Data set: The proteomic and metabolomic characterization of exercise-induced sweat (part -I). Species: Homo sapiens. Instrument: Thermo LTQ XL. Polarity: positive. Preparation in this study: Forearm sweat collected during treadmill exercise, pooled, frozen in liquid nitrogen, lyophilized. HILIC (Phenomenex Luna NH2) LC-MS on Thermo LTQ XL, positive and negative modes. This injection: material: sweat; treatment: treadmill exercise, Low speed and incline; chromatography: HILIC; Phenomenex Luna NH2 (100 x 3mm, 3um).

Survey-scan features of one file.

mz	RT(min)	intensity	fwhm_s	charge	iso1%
75.100	5.56	9.1e4	2	-	-
226.952	5.56	1.1e5	2	-	-
120.065	5.58	1.1e5	1	-	-
86.096	5.58	9.2e4	2	-	-
81.988	5.61	1.2e5	4	-	-
72.081	5.61	1.1e5	4	-	-
124.086	5.61	1.1e5	1	-	-
86.096	5.63	1.2e5	7	-	-
226.951	5.66	1.3e5	3	-	-
186.881	5.66	1.4e5	1	-	-
72.080	5.68	1.3e5	10	-	-
217.105	5.69	9.7e4	1	-	-
84.080	5.69	1.1e5	1	-	-
124.087	5.70	1.2e5	4	-	-
124.100	5.70	9.0e4	3	-	-
75.099	5.73	1.2e5	3	-	-
73.076	5.80	1.1e5	2	-	-
72.081	5.84	1.1e5	1	-	-
217.104	5.93	1.1e5	2	-	-
73.076	5.94	1.0e5	2	-	-
226.951	6.01	1.0e5	2	-	-
72.080	6.02	1.3e5	8	-	-
73.076	6.03	1.1e5	1	-	-
186.868	6.09	1.4e5	1	-	-
186.871	6.18	1.4e5	2	-	-
76.039	6.19	1.1e5	1	-	-
86.096	6.20	1.2e5	2	-	-
83.060	6.27	1.2e5	2	-	-
86.096	6.28	1.3e5	2	-	-
86.096	6.35	1.3e5	1	-	-
73.076	6.43	1.2e5	4	-	-
149.064	6.44	1.4e5	2	-	-
83.060	6.44	1.0e5	1	-	-
73.076	6.50	1.0e5	2	-	-
86.096	6.50	1.0e5	1	-	-
83.060	6.50	1.3e5	2	-	-
217.104	6.56	1.3e5	2	-	-
86.096	6.65	1.3e5	1	-	-
86.096	6.69	1.3e5	1	-	-
73.076	6.83	1.3e5	1	-	-
139.118	6.93	1.4e5	2	-	-
124.086	7.00	1.3e5	3	-	-
73.075	7.02	1.2e5	3	-	-
139.119	7.41	1.3e5	1	-	-
83.060	7.54	1.4e5	1	-	-
73.076	7.56	1.4e5	2	-	-
124.086	7.57	1.4e5	3	-	-
217.104	7.65	1.3e5	1	-	-
124.086	7.73	1.1e5	2	-	-
73.076	7.74	8.7e4	1	-	-
73.076	7.78	1.2e5	1	-	-
217.104	7.82	1.1e5	2	-	-
115.086	7.85	1.3e5	2	-	-
124.087	7.88	1.0e5	2	-	-
115.086	7.90	1.3e5	3	-	-
186.902	7.93	9.2e4	2	-	-
186.899	8.02	1.3e5	2	-	-
73.076	8.12	1.2e5	4	-	-
139.118	8.15	1.3e5	1	-	-
83.060	8.16	1.1e5	1	-	-
212.148	8.40	1.3e5	2	-	-
83.060	8.64	1.3e5	1	-	-
124.087	8.66	1.3e5	3	-	-
73.076	8.67	1.2e5	1	-	-
73.076	8.89	1.2e5	2	-	-
124.087	9.02	1.2e5	1	-	-
73.076	9.35	1.2e5	2	-	-
72.081	9.60	1.1e5	1	-	-
73.076	9.62	1.2e5	2	-	-
75.099	9.94	1.3e5	2	-	-
83.060	10.01	1.3e5	2	-	-
73.076	10.17	1.3e5	1	-	-
90.091	10.21	1.4e5	2	-	-
73.076	10.47	1.3e5	2	-	-
83.060	10.48	1.3e5	2	-	-
87.092	10.53	1.3e5	2	-	-
166.086	11.07	1.2e5	1	-	-
61.040	11.76	1.2e5	1	-	-
70.065	12.37	1.3e5	1	-	-
90.091	12.66	1.3e5	2	-	-
87.092	12.81	1.3e5	1	-	-
87.091	12.87	1.3e5	1	-	-
83.060	12.89	1.1e5	1	-	-
86.097	12.99	1.3e5	2	-	-
79.989	13.13	1.4e5	2	-	-
72.080	13.14	1.2e5	1	-	-
72.081	13.18	1.2e5	1	-	-
83.060	13.19	1.3e5	1	-	-
84.080	13.24	1.2e5	2	-	-
83.060	13.25	1.3e5	1	-	-
90.091	13.26	1.3e5	1	-	-
105.042	13.28	1.2e5	2	-	-
86.096	13.31	1.3e5	2	-	-
72.080	13.34	1.0e5	2	-	-
105.042	13.34	1.1e5	1	-	-
86.096	13.42	1.3e5	1	-	-
72.081	13.44	1.2e5	2	-	-
83.060	13.53	1.1e5	1	-	-
87.091	13.56	1.3e5	4	-	-
86.096	13.64	1.3e5	1	-	-
73.076	13.65	1.2e5	2	-	-
90.091	13.89	1.3e5	1	-	-
87.091	13.94	1.3e5	5	-	-
105.042	13.97	1.3e5	2	-	-
73.076	13.97	1.0e5	1	-	-
105.042	14.04	1.2e5	2	-	-
186.856	14.05	1.2e5	2	-	-
87.091	14.06	1.1e5	3	-	-
86.096	14.09	1.3e5	3	-	-
73.076	14.09	1.3e5	1	-	-
105.042	14.13	1.3e5	3	-	-
83.060	14.14	1.2e5	2	-	-
75.100	14.16	1.3e5	4	-	-
83.060	14.19	1.2e5	2	-	-
105.042	14.23	1.1e5	1	-	-
105.042	14.31	1.1e5	3	-	-
186.891	14.36	1.2e5	2	-	-
73.076	14.36	1.2e5	2	-	-
83.060	14.39	1.3e5	1	-	-
105.042	14.40	1.3e5	1	-	-
73.076	14.40	1.1e5	1	-	-
72.080	14.41	1.2e5	1	-	-
139.119	14.47	1.0e5	2	-	-
72.081	14.48	1.1e5	2	-	-
75.100	14.50	1.3e5	2	-	-
73.076	14.53	1.1e5	1	-	-
75.099	14.53	1.1e5	1	-	-
75.100	14.57	9.5e4	1	-	-
87.092	14.58	8.4e4	1	-	-
105.042	14.61	1.4e5	11	-	-
75.100	14.65	1.4e5	1	-	-
73.076	14.66	1.1e5	5	-	-
70.065	14.71	1.1e5	1	-	-
75.100	14.73	1.0e5	1	-	-
86.096	14.78	1.3e5	3	-	-
217.104	14.78	1.4e5	6	-	-
83.060	14.80	1.2e5	1	-	-
86.096	14.83	1.0e5	2	-	-
75.100	14.84	1.3e5	2	-	-
75.100	14.90	8.2e4	2	-	-
61.039	14.91	9.2e4	2	-	-
73.076	14.92	7.9e4	1	-	-
75.100	14.95	1.2e5	1	-	-
186.882	14.96	1.3e5	1	-	-
75.100	15.00	9.7e4	1	-	-
217.105	15.11	1.3e5	1	-	-
73.076	15.16	9.3e4	1	-	-
70.065	15.24	1.1e5	2	-	-
73.076	15.34	1.1e5	1	-	-
75.100	15.37	1.1e5	3	-	-
186.889	15.46	1.4e5	1	-	-
86.096	15.51	1.4e5	6	-	-
73.076	15.54	1.1e5	2	-	-
86.096	15.58	1.2e5	2	-	-
217.105	15.62	1.3e5	2	-	-
86.096	15.65	1.3e5	8	-	-
72.081	15.70	1.0e5	1	-	-
186.861	15.75	1.2e5	2	-	-
86.096	15.82	1.3e5	1	-	-
73.076	15.87	9.8e4	1	-	-
83.060	15.89	1.4e5	2	-	-
86.096	15.93	1.2e5	1	-	-
73.076	15.96	1.4e5	1	-	-
83.060	15.97	1.0e5	2	-	-
217.104	16.00	1.3e5	2	-	-
86.096	16.00	1.2e5	5	-	-
83.060	16.02	1.3e5	2	-	-
124.086	16.04	1.2e5	2	-	-
195.123	16.08	1.3e5	2	-	-
124.087	16.12	1.3e5	2	-	-
195.123	16.13	1.1e5	1	-	-
83.060	16.18	8.4e4	3	-	-
186.873	16.25	1.4e5	2	-	-
86.096	16.29	1.3e5	7	-	-
83.060	16.34	1.3e5	1	-	-
87.091	16.35	9.3e4	3	-	-
139.119	16.36	1.2e5	2	-	-
86.096	16.36	1.2e5	2	-	-
83.060	16.37	1.0e5	1	-	-
195.122	16.39	1.4e5	3	-	-
73.076	16.45	8.1e4	1	-	-
75.099	16.47	7.6e4	2	-	-
195.122	16.51	1.3e5	6	-	-
73.076	16.51	1.4e5	1	-	-
86.096	16.52	1.4e5	5	-	-
83.060	16.58	9.2e4	2	-	-
72.080	16.61	1.2e5	3	-	-
73.076	16.62	8.9e4	3	-	-
73.076	16.71	1.1e5	1	-	-
195.122	16.76	1.1e5	4	-	-
124.086	16.78	9.3e4	1	-	-
73.076	16.80	1.2e5	1	-	-
83.060	16.83	9.6e4	2	-	-
186.874	16.84	1.3e5	3	-	-
87.092	16.86	9.4e4	2	-	-
73.076	16.90	9.3e4	3	-	-
72.080	16.92	8.9e4	1	-	-
86.096	16.93	1.1e5	4	-	-
195.122	16.98	1.1e5	3	-	-
124.086	17.02	1.0e5	3	-	-
186.897	17.02	1.2e5	2	-	-
87.092	17.03	1.1e5	1	-	-
195.122	17.04	1.3e5	4	-	-
86.096	17.05	1.3e5	4	-	-
83.060	17.08	1.0e5	2	-	-
195.122	17.12	1.1e5	1	-	-
195.121	17.19	1.2e5	1	-	-
86.096	17.20	1.1e5	1	-	-
83.060	17.22	1.1e5	2	-	-
86.096	17.23	1.3e5	3	-	-
217.105	17.27	1.1e5	2	-	-
83.060	17.28	7.8e4	1	-	-
87.091	17.30	1.1e5	6	-	-
86.096	17.30	9.2e4	1	-	-
195.122	17.32	1.1e5	3	-	-
217.105	17.38	1.3e5	3	-	-
124.087	17.39	1.3e5	7	-	-
217.105	17.46	1.2e5	3	-	-
87.091	17.49	1.2e5	3	-	-
124.086	17.51	1.3e5	1	-	-
86.096	17.52	1.3e5	3	-	-
87.091	17.54	1.0e5	2	-	-
195.122	17.55	1.3e5	3	-	-
195.122	17.62	1.3e5	3	-	-
217.104	17.65	1.2e5	4	-	-
86.096	17.69	9.5e4	1	-	-
87.092	17.70	9.9e4	4	-	-
195.123	17.70	1.4e5	3	-	-
86.096	17.82	1.3e5	4	-	-
73.076	17.84	1.1e5	1	-	-
86.096	17.87	1.2e5	2	-	-
90.055	17.88	1.4e5	5	-	-
87.091	17.91	9.9e4	1	-	-
217.105	17.93	1.1e5	2	-	-
86.096	17.97	1.1e5	4	-	-
87.091	17.97	1.0e5	1	-	-
186.887	17.98	1.2e5	1	-	-
72.081	18.06	9.1e4	2	-	-
195.122	18.11	1.4e5	3	-	-
73.076	18.12	8.3e4	2	-	-
87.091	18.14	1.1e5	4	-	-
90.055	18.16	1.2e5	2	-	-
86.096	18.20	1.2e5	1	-	-
90.054	18.20	1.1e5	2	-	-
87.091	18.26	1.2e5	5	-	-
73.076	18.36	1.0e5	2	-	-
87.091	18.37	1.3e5	3	-	-
83.060	18.38	1.0e5	2	-	-
186.858	18.39	1.2e5	2	-	-
87.092	18.44	1.0e5	1	-	-
217.105	18.49	1.2e5	2	-	-
87.091	18.50	1.3e5	2	-	-
195.124	18.50	1.1e5	2	-	-
73.076	18.53	1.2e5	1	-	-
87.091	18.56	1.3e5	3	-	-
86.096	18.58	8.2e4	2	-	-
217.105	18.58	9.2e4	2	-	-
186.861	18.68	1.3e5	1	-	-
90.055	18.69	1.1e5	4	-	-
124.087	18.70	1.2e5	7	-	-
409.151	18.70	9.8e4	1	-	-
73.076	18.72	9.3e4	1	-	-
83.060	18.74	8.8e4	2	-	-
217.104	18.76	1.1e5	2	-	-
195.123	18.79	1.3e5	1	-	-
90.055	18.83	1.3e5	4	-	-
124.087	18.84	1.4e5	2	-	-
195.123	18.84	1.2e5	3	-	-
87.092	18.90	1.2e5	5	-	-
217.105	18.93	1.2e5	2	-	-
87.091	18.95	1.2e5	1	-	-
90.091	18.96	8.6e4	1	-	-
87.091	18.98	9.8e4	1	-	-
90.055	18.99	1.3e5	2	-	-
87.091	19.02	8.9e4	2	-	-
90.055	19.04	1.1e5	3	-	-
86.096	19.05	1.1e5	5	-	-
87.091	19.09	1.3e5	4	-	-
86.096	19.12	1.0e5	3	-	-
124.087	19.13	1.2e5	3	-	-
86.096	19.19	1.3e5	2	-	-
86.096	19.25	1.1e5	3	-	-
409.154	19.25	1.2e5	2	-	-
87.091	19.28	1.2e5	1	-	-
86.096	19.32	1.2e5	2	-	-
83.060	19.33	1.0e5	2	-	-
87.091	19.41	1.1e5	3	-	-
195.123	19.41	1.3e5	6	-	-
86.096	19.42	9.5e4	1	-	-
74.060	19.44	1.4e5	1	-	-
87.091	19.46	1.2e5	2	-	-
90.055	19.55	1.2e5	3	-	-
195.123	19.56	1.4e5	1	-	-
73.076	19.59	1.0e5	2	-	-
90.055	19.64	1.3e5	4	-	-
124.087	19.65	1.2e5	9	-	-
86.096	19.66	1.2e5	7	-	-
217.104	19.69	1.4e5	2	-	-
195.122	19.70	1.3e5	13	-	-
90.055	19.74	1.3e5	3	-	-
73.076	19.74	1.0e5	4	-	-
186.887	19.76	1.2e5	1	-	-
186.871	19.76	1.2e5	1	-	-
409.143	19.79	1.0e5	3	-	-
124.086	19.79	8.8e4	1	-	-
90.054	19.79	1.3e5	4	-	-
217.104	19.82	1.4e5	1	-	-
409.145	19.82	1.2e5	2	-	-
72.081	19.83	8.7e4	3	-	-
195.122	19.84	1.3e5	2	-	-
86.096	19.86	1.2e5	3	-	-
217.104	19.89	1.4e5	3	-	-
75.100	19.93	1.3e5	2	-	-
86.096	19.95	9.6e4	1	-	-
87.091	19.95	1.3e5	4	-	-
90.054	19.96	1.2e5	3	-	-
83.060	19.97	1.1e5	1	-	-
72.081	19.97	8.2e4	1	-	-
124.087	20.01	1.2e5	2	-	-
90.055	20.07	1.2e5	3	-	-
86.096	20.07	1.1e5	5	-	-
124.086	20.10	1.3e5	1	-	-
195.123	20.10	1.0e5	3	-	-
186.874	20.15	1.4e5	1	-	-
124.086	20.19	1.3e5	3	-	-
83.060	20.22	9.0e4	2	-	-
86.096	20.25	1.1e5	4	-	-
90.054	20.26	1.2e5	2	-	-
195.123	20.26	1.1e5	2	-	-
87.091	20.27	1.2e5	5	-	-
75.100	20.28	9.7e4	3	-	-
87.092	20.33	1.1e5	4	-	-
72.081	20.33	9.3e4	2	-	-
90.055	20.34	1.1e5	2	-	-
195.122	20.45	1.3e5	2	-	-
72.080	20.51	9.6e4	2	-	-
217.104	20.51	1.1e5	2	-	-
195.122	20.53	1.4e5	4	-	-
86.096	20.54	8.8e4	1	-	-
124.086	20.58	1.2e5	4	-	-
195.122	20.58	1.0e5	1	-	-
86.096	20.58	1.0e5	3	-	-
87.091	20.59	1.3e5	2	-	-
90.055	20.59	1.2e5	4	-	-
217.104	20.60	9.8e4	2	-	-
90.055	20.65	1.3e5	6	-	-
195.122	20.67	1.3e5	10	-	-
75.099	20.74	8.6e4	2	-	-
90.055	20.75	1.3e5	3	-	-
124.087	20.79	1.3e5	3	-	-
90.055	20.82	1.3e5	2	-	-
195.122	20.90	1.3e5	3	-	-
87.092	20.92	1.2e5	3	-	-
90.055	20.92	9.2e4	2	-	-
83.060	20.94	1.2e5	2	-	-
87.092	21.00	1.3e5	3	-	-
87.091	21.04	1.3e5	6	-	-
124.086	21.06	1.3e5	7	-	-
90.054	21.08	1.2e5	1	-	-
409.150	21.14	1.2e5	2	-	-
83.060	21.18	1.0e5	2	-	-
87.091	21.20	1.1e5	4	-	-
124.086	21.22	1.3e5	4	-	-
87.091	21.27	1.1e5	2	-	-
217.104	21.28	1.2e5	1	-	-
86.096	21.30	1.2e5	3	-	-
186.855	21.34	1.2e5	1	-	-
83.060	21.35	1.0e5	1	-	-
195.123	21.36	1.4e5	9	-	-
124.087	21.36	1.1e5	6	-	-
90.055	21.36	8.6e4	1	-	-
195.122	21.40	1.3e5	2	-	-
72.081	21.42	1.1e5	2	-	-
86.096	21.44	1.3e5	3	-	-
124.087	21.46	1.4e5	3	-	-
